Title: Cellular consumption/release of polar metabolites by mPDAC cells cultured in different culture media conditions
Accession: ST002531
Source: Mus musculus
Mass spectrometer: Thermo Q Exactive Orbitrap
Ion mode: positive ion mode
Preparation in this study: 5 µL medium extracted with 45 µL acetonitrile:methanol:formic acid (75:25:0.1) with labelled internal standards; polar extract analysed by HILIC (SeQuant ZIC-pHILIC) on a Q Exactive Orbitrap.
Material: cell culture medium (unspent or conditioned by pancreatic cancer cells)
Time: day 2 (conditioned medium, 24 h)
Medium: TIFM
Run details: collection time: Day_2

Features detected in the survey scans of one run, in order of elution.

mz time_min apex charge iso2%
137.108 3.35 4.7e4 - -
700.628 3.37 2.4e5 - -
354.337 3.37 6.6e4 - -
570.459 3.37 6.3e4 - -
368.426 3.37 4.7e4 - -
232.191 3.37 4.0e4 - -
242.159 3.39 6.2e4 - -
268.015 3.39 5.5e4 - -
332.150 3.39 4.9e4 - -
838.681 3.39 3.9e4 - -
161.097 3.41 6.9e4 - -
364.343 3.41 5.4e4 - -
164.137 3.41 5.2e4 - -
246.207 3.41 4.9e4 - -
278.212 3.41 4.5e4 - -
238.200 3.41 4.4e4 - -
104.107 3.43 3.0e5 - -
332.186 3.43 1.2e5 - -
208.128 3.43 9.0e4 - -
383.219 3.43 7.5e4 - -
360.181 3.43 5.3e4 - -
206.176 3.43 5.1e4 - -
190.098 3.43 4.5e4 - -
284.198 3.43 4.3e4 - -
181.163 3.43 4.2e4 - -
302.197 3.45 2.0e5 - -
230.176 3.45 8.8e4 - -
145.986 3.45 6.9e4 - -
348.327 3.45 4.4e4 - -
297.218 3.45 4.3e4 - -
155.118 3.45 4.2e4 - -
168.124 3.47 6.3e5 - -
90.055 3.47 3.0e5 - -
92.062 3.47 2.3e5 - -
267.146 3.47 1.3e5 - -
200.129 3.47 6.7e4 - -
207.125 3.49 9.8e5 - -
151.097 3.49 6.8e5 - -
280.166 3.49 4.9e5 - -
262.145 3.49 1.9e5 - -
311.130 3.51 9.8e5 - -
169.134 3.51 6.9e5 - -
162.113 3.51 6.8e5 - -
361.188 3.51 6.7e5 - -
127.087 3.51 5.6e5 - -
204.123 3.51 5.6e5 - -
283.123 3.51 5.3e5 - -
310.133 3.51 5.2e5 - -
159.507 3.51 4.9e5 - -
753.789 3.51 4.4e5 - -
180.125 3.51 3.9e5 - -
119.090 3.51 3.8e5 - -
306.182 3.51 3.8e5 - -
180.160 3.51 3.5e5 - -
220.150 3.51 3.4e5 - -
78.034 3.51 3.3e5 - -
424.005 3.51 3.2e5 - -
413.108 3.51 2.6e5 - -
152.071 3.51 2.6e5 - -
165.106 3.51 2.4e5 - -
227.140 3.51 2.4e5 - -
215.139 3.51 2.4e5 - -
334.223 3.51 2.4e5 - -
168.139 3.51 2.2e5 - -
97.534 3.51 2.1e5 - -
216.160 3.51 2.0e5 - -
314.181 3.51 1.9e5 - -
237.124 3.51 1.8e5 - -
137.071 3.51 1.7e5 - -
120.056 3.51 1.6e5 - -
280.176 3.51 1.6e5 - -
320.608 3.51 1.4e5 - -
384.583 3.51 1.4e5 - -
408.369 3.51 1.4e5 - -
79.042 3.53 9.6e5 - -
80.050 3.53 7.8e5 - -
119.061 3.53 5.8e5 - -
208.155 3.53 5.0e5 - -
202.108 3.53 4.5e5 - -
102.093 3.53 4.2e5 - -
423.995 3.53 4.1e5 - -
170.093 3.53 4.0e5 - -
460.391 3.53 3.8e5 - -
132.077 3.53 3.5e5 - -
865.326 3.53 3.4e5 - -
109.124 3.53 3.3e5 - -
159.449 3.53 3.2e5 - -
523.461 3.53 2.9e5 - -
294.446 3.53 2.8e5 - -
159.567 3.53 2.7e5 - -
117.447 3.53 2.7e5 - -
89.071 3.53 2.5e5 - -
216.328 3.53 2.4e5 - -
84.059 3.53 2.4e5 - -
469.813 3.53 2.4e5 - -
149.338 3.53 2.3e5 - -
197.556 3.53 2.2e5 - -
250.889 3.53 2.2e5 - -
256.782 3.53 2.2e5 - -
92.482 3.53 2.2e5 - -
100.076 3.53 2.2e5 - -
119.329 3.53 2.1e5 - -
264.962 3.53 2.1e5 - -
168.776 3.53 2.0e5 - -
187.097 3.53 1.9e5 - -
245.195 3.53 1.9e5 - -
89.217 3.53 1.9e5 - -
144.157 3.53 1.9e5 - -
411.564 3.53 1.8e5 - -
176.484 3.53 1.8e5 - -
144.102 3.53 1.8e5 - -
301.951 3.53 1.8e5 - -
109.809 3.53 1.8e5 - -
187.061 3.53 1.8e5 - -
188.443 3.53 1.8e5 - -
136.106 3.53 1.7e5 - -
192.272 3.53 1.7e5 - -
235.119 3.53 1.7e5 - -
104.427 3.53 1.7e5 - -
173.117 3.53 1.7e5 - -
210.088 3.53 1.6e5 - -
86.032 3.53 1.6e5 - -
158.611 3.53 1.6e5 - -
173.137 3.53 1.4e5 - -
227.561 3.53 1.4e5 - -
250.988 3.53 1.3e5 - -
71.804 3.53 1.3e5 - -
176.038 3.55 8.0e5 - -
129.091 3.55 5.6e5 - -
129.062 3.55 4.3e5 - -
127.069 3.55 4.2e5 - -
662.501 3.55 3.2e5 - -
246.157 3.55 3.0e5 - -
133.073 3.55 2.6e5 - -
586.859 3.55 2.5e5 - -
865.299 3.55 2.2e5 - -
159.570 3.55 2.1e5 - -
184.731 3.55 2.1e5 - -
284.332 3.55 2.0e5 - -
638.339 3.55 2.0e5 - -
360.173 3.55 1.9e5 - -
340.348 3.55 1.9e5 - -
90.458 3.55 1.9e5 - -
165.626 3.55 1.7e5 - -
80.151 3.55 1.7e5 - -
247.167 3.55 1.7e5 - -
266.161 3.55 1.5e5 - -
231.124 3.55 1.5e5 - -
115.969 3.55 1.4e5 - -
232.648 3.55 1.3e5 - -
167.093 3.57 8.9e5 - -
176.113 3.57 2.5e5 - -
166.109 3.57 2.4e5 - -
114.055 3.57 2.3e5 - -
129.093 3.57 2.3e5 - -
129.087 3.57 2.1e5 - -
350.413 3.57 2.1e5 - -
117.103 3.57 2.0e5 - -
173.102 3.57 2.0e5 - -
92.089 3.57 1.8e5 - -
152.946 3.57 1.7e5 - -
174.055 3.57 1.4e5 - -
437.022 3.57 1.2e5 - -
123.067 3.59 6.3e5 - -
120.102 3.61 3.2e5 - -
103.956 3.61 2.8e5 - -
191.092 3.61 1.2e5 - -
154.123 3.61 1.1e5 - -
237.912 3.61 8.4e4 - -
214.181 3.61 8.4e4 - -
161.093 3.63 4.8e5 - -
235.914 3.63 4.5e5 - -
166.087 3.63 1.5e5 - -
164.092 3.63 1.4e5 - -
209.122 3.63 1.2e5 - -
376.343 3.63 7.5e4 - -
825.713 3.63 7.2e4 - -
532.441 3.63 6.6e4 - -
256.176 3.63 6.6e4 - -
168.077 3.63 6.5e4 - -
283.166 3.63 6.2e4 - -
182.118 3.63 6.2e4 - -
155.082 3.63 5.4e4 - -
212.150 3.63 5.2e4 - -
300.279 3.63 5.0e4 - -
188.092 3.65 3.7e5 - -
157.098 3.65 2.4e5 - -
654.333 3.65 1.8e5 - -
148.097 3.65 1.7e5 - -
198.113 3.65 1.0e5 - -
199.145 3.65 9.8e4 - -
174.106 3.65 7.9e4 - -
206.123 3.65 6.4e4 - -
260.128 3.65 6.2e4 - -
173.129 3.65 4.8e4 - -
186.113 3.65 4.5e4 - -
183.113 3.65 4.3e4 - -
233.915 3.67 4.4e5 - -
136.062 3.67 1.2e5 - -
796.679 3.67 8.6e4 - -
183.042 3.67 8.4e4 - -
356.373 3.67 8.0e4 - -
200.076 3.67 6.1e4 - -
125.091 3.67 5.2e4 - -
212.165 3.67 4.8e4 - -
247.108 3.69 2.3e5 - -
134.082 3.69 1.6e5 - -
147.077 3.69 9.9e4 - -
159.509 3.69 9.2e4 - -
167.101 3.69 5.9e4 - -
145.980 3.69 5.5e4 - -
144.976 3.69 4.8e4 - -
341.046 3.69 4.4e4 - -
144.066 3.71 1.2e5 - -
104.073 3.71 1.1e5 - -
366.374 3.71 5.5e4 - -
228.269 3.71 5.2e4 - -
234.134 3.71 4.8e4 - -
244.934 3.71 3.9e4 - -
281.150 3.73 9.3e5 1 -
164.137 3.73 4.5e4 - -
299.082 3.75 9.5e4 - -
217.119 3.75 5.7e4 - -
188.129 3.77 3.3e5 1 -
205.065 3.77 2.1e5 - -
170.118 3.77 1.9e5 - -
142.123 3.77 7.1e4 - -
140.082 3.77 4.7e4 - -
138.055 3.77 4.6e4 - -
270.156 3.79 3.7e5 1 -
158.118 3.79 8.8e4 - -
151.053 3.79 8.1e4 - -
190.119 3.79 4.8e4 - -
146.102 3.81 1.9e5 - -
253.129 3.81 1.7e5 - -
342.172 3.81 5.4e4 - -
255.134 3.81 4.3e4 - -
401.888 3.81 3.9e4 - -
148.043 3.83 4.1e5 - -
200.092 3.83 1.3e5 - -
252.110 3.85 1.6e5 - -
140.107 3.85 5.4e4 - -
224.134 3.85 4.2e4 - -
201.124 3.87 1.8e5 - -
306.192 3.87 4.9e4 - -
231.098 3.87 4.8e4 - -
212.170 3.87 4.2e4 - -
187.112 3.89 7.6e4 - -
311.147 3.89 4.6e4 - -
207.107 3.91 1.3e5 - -
190.072 3.91 7.6e4 - -
108.069 3.91 6.2e4 - -
180.124 3.93 1.1e5 - -
159.087 3.93 7.4e4 - -
226.076 3.93 4.8e4 - -
104.067 3.93 4.7e4 - -
282.192 3.95 1.8e5 1 24
133.107 3.95 9.3e4 - -
158.093 3.95 7.0e4 - -
132.077 3.97 1.9e5 - -
380.088 3.97 6.0e4 - -
325.228 3.99 4.6e4 - -
244.168 4.01 1.1e5 - -
74.097 4.04 8.5e5 - -
147.086 4.04 6.0e4 - -
224.092 4.04 4.0e4 - -
247.075 4.06 1.3e5 - -
245.069 4.06 9.3e4 - -
215.049 4.06 7.1e4 - -
311.315 4.06 4.3e4 - -
128.073 4.06 4.0e4 - -
152.071 4.08 2.7e5 - -
233.093 4.08 5.9e4 - -
134.060 4.08 5.8e4 - -
290.117 4.10 2.2e5 - -
132.102 4.10 1.0e5 - -
194.104 4.10 9.5e4 - -
168.150 4.10 7.4e4 - -
121.040 4.14 1.4e5 - -
118.123 4.14 8.5e4 - -
236.059 4.14 5.1e4 - -
137.046 4.16 1.4e5 - -
116.071 4.16 7.3e4 - -
239.150 4.16 4.9e4 - -
119.072 4.18 1.3e5 - -
195.077 4.18 5.8e4 - -
269.139 4.18 4.3e4 - -
128.082 4.20 9.0e4 - -
163.090 4.20 7.2e4 - -
258.147 4.20 4.6e4 - -
168.066 4.22 8.7e4 - -
205.091 4.22 8.3e4 - -
192.135 4.22 7.3e4 - -
212.085 4.24 4.6e4 - -
165.105 4.26 1.6e5 - -
176.093 4.26 8.9e4 - -
158.082 4.26 7.6e4 - -
298.129 4.28 3.4e5 1 -
145.098 4.28 1.1e5 - -
280.119 4.28 5.6e4 - -
172.110 4.28 5.0e4 - -
317.144 4.28 4.1e4 - -
217.098 4.28 3.9e4 - -
136.043 4.30 1.2e5 - -
124.040 4.30 1.1e5 - -
240.192 4.30 7.6e4 - -
147.081 4.30 6.7e4 - -
221.142 4.30 6.3e4 - -
394.208 4.30 4.3e4 - -
174.088 4.32 1.1e5 - -
212.085 4.32 8.1e4 - -
250.052 4.32 6.5e4 - -
399.163 4.32 5.6e4 - -
209.065 4.32 5.1e4 - -
191.104 4.32 4.0e4 - -
194.085 4.34 7.9e5 1 -
261.122 4.34 6.5e5 1 -
315.159 4.34 9.6e4 - -
160.043 4.34 9.0e4 - -
216.160 4.34 9.0e4 - -
148.118 4.34 8.3e4 - -
353.267 4.34 7.3e4 - -
181.140 4.34 5.5e4 - -
120.066 4.34 5.2e4 - -
335.159 4.34 5.2e4 - -
360.324 4.34 4.8e4 - -
171.077 4.34 4.0e4 - -
113.035 4.36 2.9e5 - -
156.999 4.36 1.2e5 - -
275.104 4.36 1.2e5 - -
342.203 4.36 1.2e5 - -
216.067 4.36 1.0e5 - -
245.125 4.36 9.9e4 - -
195.116 4.36 7.6e4 - -
178.054 4.36 6.8e4 - -
212.087 4.36 6.6e4 - -
198.026 4.36 6.4e4 - -
312.131 4.36 5.5e4 - -
154.062 4.36 5.3e4 - -
192.124 4.36 5.1e4 - -
277.096 4.36 4.6e4 - -
294.207 4.36 4.3e4 - -
250.179 4.36 4.2e4 - -
106.046 4.36 4.0e4 - -
226.129 4.38 8.1e5 1 -
219.080 4.38 2.4e5 1 -
302.148 4.38 1.3e5 - -
189.124 4.38 7.8e4 - -
247.124 4.38 7.7e4 - -
212.129 4.38 6.0e4 - -
413.267 4.38 4.4e4 - -
135.017 4.38 4.3e4 - -
215.095 4.38 4.0e4 - -
209.103 4.40 8.5e5 1 -
156.088 4.40 1.6e5 - -
212.106 4.40 8.2e4 - -
295.161 4.40 8.0e4 - -
388.343 4.40 6.8e4 - -
405.200 4.40 6.1e4 - -
104.074 4.40 5.5e4 - -
74.060 4.40 5.1e4 - -
77.070 4.42 1.1e5 - -
231.084 4.42 1.1e5 - -
638.045 4.42 4.6e4 - -
316.189 4.42 4.3e4 - -
370.234 4.42 3.9e4 - -
205.074 4.44 8.2e4 - -
319.052 4.44 7.5e4 - -
494.212 4.44 6.5e4 - -
159.509 4.44 5.4e4 - -
424.002 4.44 4.9e4 - -
326.197 4.44 4.7e4 - -
137.083 4.44 4.2e4 - -
227.201 4.44 4.1e4 - -
206.082 4.46 2.3e5 - -
117.066 4.46 7.5e4 - -
188.201 4.46 6.5e4 - -
283.103 4.46 6.2e4 - -
281.116 4.46 5.8e4 - -
465.075 4.46 5.1e4 - -
155.082 4.46 4.7e4 - -
282.127 4.48 6.1e5 - -
219.135 4.48 2.1e5 - -
207.025 4.48 1.7e5 - -
328.131 4.48 1.4e5 - -
237.137 4.48 1.1e5 - -
281.202 4.48 1.0e5 - -
264.160 4.48 5.4e4 - -
232.130 4.48 5.0e4 - -
243.135 4.48 4.2e4 - -
278.138 4.50 4.9e5 - -
130.065 4.50 9.4e4 - -
163.098 4.50 8.8e4 - -
383.218 4.50 7.5e4 - -
211.170 4.50 5.3e4 - -
391.962 4.50 4.5e4 - -
277.135 4.50 4.5e4 - -
212.088 4.50 4.2e4 - -
216.124 4.50 4.1e4 - -
173.092 4.50 4.0e4 - -
